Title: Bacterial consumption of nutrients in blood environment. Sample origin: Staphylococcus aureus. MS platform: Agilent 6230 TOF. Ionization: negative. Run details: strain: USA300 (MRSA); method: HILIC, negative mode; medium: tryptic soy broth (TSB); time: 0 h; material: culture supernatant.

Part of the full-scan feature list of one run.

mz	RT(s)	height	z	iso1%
598.284	269	7.6e3	-	-
195.050	269	6.9e3	-	-
739.196	269	6.6e3	-	-
301.095	270	3.4e4	-	-
357.134	270	3.1e4	-	-
436.231	270	1.8e4	-	-
593.229	270	1.5e4	-	-
403.216	270	1.4e4	-	-
717.213	270	1.3e4	-	-
406.188	270	1.2e4	-	-
248.049	270	1.1e4	-	-
413.235	270	1.0e4	-	-
476.254	270	1.0e4	-	-
968.006	270	8.1e3	-	-
618.308	270	8.0e3	-	-
486.221	270	7.6e3	-	-
491.225	270	7.5e3	-	-
499.184	271	4.1e4	-	-
279.101	271	3.7e4	-	-
459.092	271	2.2e4	-	-
273.141	271	2.2e4	-	-
866.358	271	1.6e4	1	61
449.060	271	1.4e4	-	-
317.096	271	1.3e4	-	-
537.108	271	1.3e4	-	-
272.085	271	1.2e4	-	-
527.077	271	1.1e4	-	-
464.217	271	1.1e4	-	-
597.284	271	9.9e3	-	-
451.061	271	9.8e3	-	-
461.087	271	8.5e3	-	-
275.096	271	8.0e3	-	-
258.069	271	7.7e3	-	-
176.091	271	6.9e3	-	-
374.134	272	2.0e4	-	-
426.176	272	1.8e4	-	-
453.102	272	1.8e4	-	-
369.167	272	1.6e4	-	-
348.165	272	1.5e4	-	-
500.194	272	1.2e4	-	-
406.180	272	1.1e4	-	-
447.211	273	1.9e4	-	-
888.270	274	4.9e4	1	47
910.251	274	3.6e4	1	41
691.240	274	2.9e4	1	35
932.234	274	2.4e4	1	36
713.216	274	1.3e4	-	-
443.631	274	1.3e4	-	-
696.353	274	1.2e4	-	-
781.399	274	1.1e4	-	-
954.216	274	1.1e4	-	-
236.098	274	8.2e3	-	-
307.086	274	7.6e3	-	-
491.218	274	7.2e3	-	-
514.222	275	1.2e4	-	-
753.237	275	1.0e4	-	-
590.324	275	1.0e4	-	-
384.026	276	1.0e4	-	-
503.219	276	9.6e3	-	-
431.178	276	8.7e3	-	-
641.306	276	7.9e3	-	-
607.320	277	4.1e4	1	39
482.236	277	2.8e4	-	-
567.288	277	2.8e4	1	40
502.208	277	2.4e4	-	-
504.189	277	2.1e4	-	-
532.223	277	1.8e4	1	49
597.295	277	1.5e4	-	-
595.285	277	1.2e4	-	-
758.250	277	1.1e4	-	-
676.340	277	8.9e3	-	-
510.233	277	8.1e3	-	-
292.141	277	8.1e3	-	-
611.308	277	7.5e3	-	-
469.216	278	2.1e4	-	-
403.127	278	2.0e4	-	-
489.255	278	1.9e4	-	-
692.368	278	1.7e4	-	-
498.233	278	1.7e4	-	-
518.203	278	1.5e4	-	-
366.015	278	9.2e3	-	-
662.261	278	8.7e3	-	-
693.354	278	8.1e3	-	-
775.218	278	7.4e3	-	-
598.291	278	6.8e3	-	-
335.143	279	2.3e4	-	-
625.281	279	1.3e4	-	-
484.219	279	7.2e3	-	-
449.139	280	9.9e3	-	-
494.233	280	9.8e3	-	-
571.241	280	6.8e3	-	-
236.023	281	4.7e4	-	-
371.125	281	3.3e4	-	-
505.211	281	1.4e4	-	-
456.203	281	1.1e4	-	-
601.381	281	6.4e3	-	-
299.093	282	8.3e3	-	-
632.297	283	4.1e4	-	-
725.141	283	1.8e4	-	-
311.096	283	1.6e4	-	-
490.184	283	1.6e4	-	-
423.211	283	1.6e4	-	-
186.017	283	1.6e4	-	-
275.119	283	1.4e4	-	-
348.166	283	1.4e4	-	-
218.033	283	1.2e4	-	-
413.168	283	1.2e4	-	-
319.114	283	9.7e3	-	-
92.927	283	8.3e3	-	-
845.272	283	8.3e3	-	-
184.020	283	8.1e3	-	-
133.923	283	7.9e3	-	-
124.955	283	6.9e3	-	-
703.158	284	4.8e4	1	34
357.127	284	3.3e4	-	-
506.245	284	1.2e4	-	-
440.120	285	5.2e4	-	-
412.172	285	4.0e4	-	-
339.169	285	2.4e4	-	-
442.185	285	1.9e4	-	-
240.098	285	1.6e4	-	-
317.092	285	1.5e4	-	-
694.272	285	8.5e3	-	-
381.189	286	3.2e4	-	-
389.126	286	2.5e4	-	-
398.156	286	2.0e4	-	-
432.148	286	1.4e4	-	-
273.089	286	1.4e4	-	-
439.192	286	9.8e3	-	-
472.179	287	2.1e4	-	-
472.231	287	1.7e4	-	-
808.303	288	1.6e4	-	-
491.252	289	5.2e4	1	36
249.087	289	4.4e4	-	-
378.095	289	4.1e4	-	-
387.181	289	3.9e4	-	-
586.268	289	3.9e4	-	-
390.182	289	3.5e4	-	-
339.061	289	3.4e4	-	-
588.109	289	3.2e4	-	-
408.178	289	2.8e4	-	-
554.241	289	2.7e4	-	-
585.286	289	1.9e4	-	-
705.336	289	1.8e4	-	-
752.402	289	1.1e4	-	-
620.300	289	1.1e4	-	-
430.174	290	3.4e4	-	-
613.307	290	3.0e4	1	52
607.218	290	2.0e4	-	-
436.210	290	1.2e4	-	-
470.239	290	1.1e4	-	-
327.123	291	3.8e4	-	-
455.224	291	3.6e4	-	-
645.366	291	3.1e4	-	-
320.155	291	2.8e4	-	-
685.390	291	1.7e4	-	-
641.401	291	1.3e4	-	-
607.333	291	1.3e4	-	-
531.217	291	1.2e4	-	-
766.500	291	1.2e4	-	-
457.263	292	5.6e4	-	-
582.274	292	5.5e4	1	40
221.091	292	5.0e4	-	-
421.214	292	5.0e4	-	-
456.232	292	4.8e4	-	-
210.075	292	4.6e4	-	-
465.249	292	4.5e4	-	-
264.119	292	4.4e4	-	-
382.184	292	4.4e4	-	-
451.239	292	4.2e4	-	-
587.369	292	3.8e4	-	-
523.241	292	3.7e4	-	-
247.114	292	3.6e4	-	-
560.312	292	3.0e4	-	-
386.136	292	2.7e4	-	-
475.248	292	2.7e4	-	-
441.193	292	2.7e4	-	-
405.217	292	2.5e4	-	-
466.240	292	2.4e4	-	-
464.237	292	2.4e4	-	-
404.171	292	2.4e4	-	-
508.268	292	2.4e4	-	-
275.072	292	2.4e4	-	-
171.005	292	2.4e4	-	-
458.196	292	2.3e4	-	-
270.103	292	2.2e4	-	-
493.235	292	2.2e4	-	-
524.336	292	2.1e4	-	-
501.240	292	2.1e4	-	-
424.185	292	2.0e4	-	-
605.330	292	1.9e4	-	-
335.086	292	1.9e4	-	-
180.972	292	1.8e4	-	-
596.288	292	1.8e4	-	-
458.258	292	1.8e4	-	-
631.379	292	1.7e4	-	-
232.058	292	1.7e4	-	-
466.143	292	1.4e4	-	-
264.995	292	1.4e4	-	-
220.075	292	1.2e4	-	-
385.238	292	1.2e4	-	-
726.466	292	1.0e4	-	-
756.467	292	9.3e3	-	-
689.377	292	8.8e3	-	-
681.451	292	8.6e3	-	-
460.213	292	8.5e3	-	-
194.048	292	8.5e3	-	-
379.207	293	5.5e4	-	-
232.125	293	4.8e4	-	-
403.237	293	3.6e4	-	-
389.196	293	2.7e4	-	-
459.237	293	2.5e4	-	-
542.333	293	2.4e4	-	-
696.426	293	2.4e4	-	-
289.078	293	2.1e4	-	-
428.185	293	2.0e4	-	-
262.125	293	1.7e4	-	-
432.162	293	1.5e4	-	-
531.351	293	1.3e4	-	-
646.361	293	1.2e4	-	-
663.369	293	1.2e4	-	-
484.234	293	1.1e4	-	-
291.116	293	1.0e4	-	-
309.110	294	5.3e4	-	-
398.173	294	4.9e4	-	-
333.081	294	2.0e4	-	-
575.343	294	1.5e4	-	-
655.364	294	9.8e3	-	-
316.044	295	1.7e4	-	-
226.076	295	1.6e4	-	-
585.277	295	1.5e4	-	-
307.114	296	4.3e4	-	-
580.321	296	3.9e4	-	-
180.065	296	3.8e4	-	-
718.413	296	1.9e4	-	-
636.323	296	1.4e4	-	-
652.332	296	1.4e4	-	-
218.038	296	1.3e4	-	-
623.331	296	1.3e4	-	-
638.324	296	1.2e4	-	-
408.184	297	5.3e4	-	-
384.157	297	4.8e4	-	-
507.254	297	4.4e4	-	-
550.317	297	3.8e4	-	-
661.385	297	3.5e4	1	41
443.248	297	3.5e4	-	-
671.397	297	3.0e4	1	41
586.296	297	2.9e4	-	-
319.111	297	2.7e4	-	-
554.258	297	2.7e4	-	-
620.323	297	2.5e4	-	-
601.255	297	2.5e4	-	-
592.316	297	2.4e4	1	61
606.323	297	2.2e4	-	-
603.360	297	2.0e4	-	-
685.383	297	2.0e4	-	-
624.319	297	1.8e4	-	-
621.344	297	1.8e4	-	-
608.308	297	1.6e4	-	-
663.362	297	1.4e4	-	-
675.368	297	1.3e4	-	-
598.285	297	1.3e4	-	-
311.100	297	1.2e4	-	-
689.386	297	1.2e4	-	-
543.255	297	1.2e4	-	-
521.237	297	1.1e4	-	-
683.346	297	1.1e4	-	-
484.227	297	1.1e4	-	-
537.242	297	1.1e4	-	-
653.350	297	1.1e4	-	-
535.257	297	1.1e4	-	-
776.453	298	5.6e4	1	43
345.179	298	5.4e4	-	-
574.356	298	5.4e4	-	-
735.392	298	4.5e4	1	45
467.232	298	3.4e4	-	-
481.252	298	3.1e4	-	-
450.237	298	2.1e4	-	-
513.237	298	2.0e4	-	-
522.285	298	2.0e4	-	-
596.300	298	1.8e4	-	-
577.316	298	1.4e4	-	-
628.305	298	1.3e4	-	-
603.264	299	5.2e4	-	-
818.323	299	3.7e4	-	-
538.351	299	2.3e4	-	-
610.301	299	2.2e4	-	-
411.194	299	2.2e4	-	-
529.250	299	2.0e4	-	-
677.373	299	1.5e4	-	-
623.324	299	1.4e4	-	-
512.245	299	1.2e4	-	-
531.230	299	1.1e4	-	-
230.011	300	4.1e4	-	-
337.168	300	3.9e4	-	-
669.391	300	2.7e4	-	-
487.240	300	2.5e4	-	-
403.216	300	2.4e4	-	-
371.180	300	2.2e4	-	-
461.083	300	1.3e4	-	-
166.062	300	1.3e4	-	-
613.387	301	5.3e4	1	38
514.316	301	5.3e4	-	-
377.085	301	4.3e4	-	-
386.142	301	3.7e4	-	-
382.180	301	3.3e4	-	-
381.180	301	3.2e4	-	-
313.092	301	3.1e4	-	-
373.210	301	3.0e4	-	-
621.198	301	2.9e4	-	-
430.176	301	2.8e4	-	-
402.158	301	2.8e4	-	-
130.086	301	2.5e4	-	-
428.191	301	2.5e4	-	-
351.182	301	2.4e4	-	-
659.255	301	2.3e4	-	-
342.122	301	2.3e4	-	-
303.091	301	2.2e4	-	-
626.298	301	2.0e4	-	-
228.141	301	1.7e4	-	-
499.227	301	1.7e4	-	-
306.117	301	1.5e4	-	-
176.090	301	1.4e4	-	-
655.176	301	1.3e4	-	-
655.261	301	1.3e4	-	-
399.152	301	1.3e4	-	-
314.101	301	1.2e4	-	-
180.972	301	1.2e4	-	-
571.272	301	9.3e3	-	-
308.110	302	5.7e4	-	-
384.147	302	5.5e4	-	-
379.173	302	5.1e4	-	-
346.073	302	3.8e4	-	-
310.101	302	3.7e4	-	-
285.081	302	3.6e4	-	-
441.196	302	3.3e4	-	-
250.102	302	3.2e4	-	-
437.223	302	2.9e4	-	-
395.180	302	2.7e4	-	-
511.243	302	2.7e4	-	-
340.115	302	2.3e4	-	-
291.117	302	2.1e4	-	-
256.072	302	2.0e4	-	-
341.130	302	2.0e4	-	-
541.142	302	1.9e4	-	-
348.071	302	1.7e4	-	-
439.283	302	1.5e4	-	-
222.044	302	1.2e4	-	-
491.241	303	5.0e4	-	-
453.205	303	4.3e4	-	-
572.306	303	4.2e4	-	-
355.137	303	3.9e4	-	-
333.075	303	3.6e4	-	-
271.086	303	3.3e4	-	-
467.219	303	3.2e4	-	-
455.216	303	2.9e4	-	-
427.186	303	2.8e4	-	-
586.305	303	2.6e4	-	-
493.234	303	2.3e4	-	-
202.071	303	2.1e4	-	-
357.137	303	1.8e4	-	-
508.263	303	1.7e4	-	-
628.294	303	1.4e4	-	-
274.111	303	1.4e4	-	-
273.138	303	1.4e4	-	-
494.240	303	1.2e4	-	-
541.251	303	1.2e4	-	-
617.381	304	5.5e4	1	38
444.195	304	5.5e4	-	-
538.272	304	5.4e4	-	-
415.219	304	5.3e4	-	-
294.124	304	5.1e4	-	-
407.193	304	4.8e4	-	-
215.138	304	4.7e4	-	-
280.109	304	4.1e4	-	-
495.213	304	3.5e4	-	-
519.311	304	3.2e4	-	-
580.308	304	2.2e4	-	-
194.048	304	1.9e4	-	-
705.227	304	1.8e4	-	-
246.026	304	1.8e4	-	-
480.231	304	1.6e4	-	-
174.076	304	1.5e4	-	-
624.306	304	1.5e4	-	-
608.303	304	1.3e4	-	-
468.214	304	1.1e4	-	-
653.366	304	1.1e4	-	-
558.324	305	4.5e4	-	-
497.224	305	4.4e4	1	35
524.272	305	3.7e4	-	-
439.203	305	3.6e4	-	-
423.201	305	3.1e4	-	-
790.296	305	2.9e4	-	-
417.216	305	2.8e4	-	-
249.092	305	2.8e4	-	-
170.022	305	2.5e4	-	-
591.325	305	2.3e4	-	-
623.339	305	2.3e4	-	-
478.248	305	2.0e4	-	-
522.269	305	1.9e4	-	-
